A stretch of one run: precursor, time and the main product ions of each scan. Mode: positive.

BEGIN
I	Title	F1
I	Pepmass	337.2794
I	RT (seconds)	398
mass,abundance
125.954,98
180.031,100
197.836,88
198.139,84
200.031,27
219.876,98
268.164,78
319.222,47
320.194,63
320.895,94
335.157,74
335.214,76
335.285,71
END

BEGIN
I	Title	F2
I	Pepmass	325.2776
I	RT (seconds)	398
mass,abundance
103.052,42
112.918,41
129.070,40
155.076,35
185.026,40
213.924,35
225.065,41
239.122,24
240.098,47
249.036,56
265.294,41
267.155,46
267.275,38
281.211,47
285.284,100
295.180,25
303.297,28
309.235,35
323.213,35
323.263,46
END

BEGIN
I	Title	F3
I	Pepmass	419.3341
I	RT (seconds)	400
mass,abundance
91.056,52
131.015,99
135.007,59
167.105,61
225.119,59
245.064,61
250.836,81
289.972,59
292.152,77
293.228,65
317.213,55
320.222,58
329.180,57
334.385,64
361.320,64
368.150,68
375.205,62
397.745,64
405.334,59
416.384,64
417.293,54
417.384,100
END

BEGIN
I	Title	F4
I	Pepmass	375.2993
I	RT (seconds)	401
mass,abundance
229.038,45
244.273,31
270.136,68
290.101,55
302.145,77
310.707,48
315.184,65
327.662,100
337.164,55
340.064,43
347.132,85
351.208,85
359.351,89
372.454,45
373.253,42
END

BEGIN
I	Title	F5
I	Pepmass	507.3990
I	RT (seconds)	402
mass,abundance
106.941,63
109.103,94
125.133,68
148.967,66
150.013,78
206.923,65
224.140,74
239.140,85
245.160,75
261.226,68
319.194,75
331.165,77
365.131,71
399.183,63
402.159,68
421.204,66
447.985,82
449.781,66
450.220,100
454.173,75
468.301,78
505.321,63
END

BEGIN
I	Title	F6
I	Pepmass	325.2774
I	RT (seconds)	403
mass,abundance
111.121,86
117.077,63
129.012,67
163.139,52
172.099,57
175.120,71
196.944,65
214.221,70
215.928,79
225.899,68
232.211,60
240.987,49
245.965,56
249.146,73
250.253,100
259.155,73
263.240,81
285.279,67
289.115,56
290.162,52
303.294,67
310.300,54
END

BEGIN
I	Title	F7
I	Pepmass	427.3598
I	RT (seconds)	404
mass,abundance
135.000,51
195.130,71
218.089,64
235.239,52
245.129,74
267.249,62
285.163,71
310.304,51
324.329,68
365.124,52
368.252,65
380.248,62
381.736,77
387.223,55
388.194,87
392.445,54
408.353,72
424.482,52
424.757,58
425.221,55
425.287,52
427.362,100
END

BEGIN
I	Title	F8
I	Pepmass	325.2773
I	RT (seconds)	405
mass,abundance
86.052,70
95.085,65
97.065,68
122.945,54
179.145,100
190.774,60
197.045,62
198.837,43
207.170,65
249.064,98
251.097,79
259.174,62
261.914,73
265.096,68
266.963,78
285.260,83
310.318,51
323.142,79
323.178,81
323.238,38
323.269,79
325.281,59
END

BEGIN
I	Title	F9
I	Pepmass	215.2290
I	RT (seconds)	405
mass,abundance
110.951,62
117.090,56
125.088,66
131.022,70
143.853,16
177.167,22
181.159,91
181.910,100
195.172,70
209.082,38
213.110,95
213.136,33
END

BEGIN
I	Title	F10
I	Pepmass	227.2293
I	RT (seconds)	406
mass,abundance
76.026,32
93.070,28
97.065,32
101.062,32
111.120,42
123.115,26
125.090,32
135.113,28
139.111,30
153.133,33
157.115,23
160.894,26
167.177,25
169.071,23
191.178,55
193.186,26
197.104,38
209.010,26
209.189,100
210.148,24
210.195,34
211.196,24
END

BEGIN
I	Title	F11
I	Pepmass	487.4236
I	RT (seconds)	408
mass,abundance
125.133,68
152.982,68
177.108,53
187.111,49
254.146,77
257.964,52
292.189,58
325.194,49
371.981,75
375.274,51
376.991,70
401.233,74
429.218,51
431.973,52
433.728,88
456.687,85
459.767,59
464.811,52
467.351,47
467.790,59
470.315,48
485.286,100
END

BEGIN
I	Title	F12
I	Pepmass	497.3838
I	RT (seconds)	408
mass,abundance
165.094,84
184.072,98
217.143,72
237.222,86
243.070,70
247.155,81
261.167,84
296.895,70
305.098,82
331.222,96
351.196,96
353.224,93
395.723,98
406.235,88
435.113,77
451.712,68
479.292,95
486.322,84
494.317,98
494.710,72
494.843,100
495.329,95
END

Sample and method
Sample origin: Homo sapiens
Acquired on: maXis
Method: electrospray ionization (positive), C18 reverse phase, maXis Impact
Material: skin swab
Clinical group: healthy
Extract: ethanol-water (1:1)
Study: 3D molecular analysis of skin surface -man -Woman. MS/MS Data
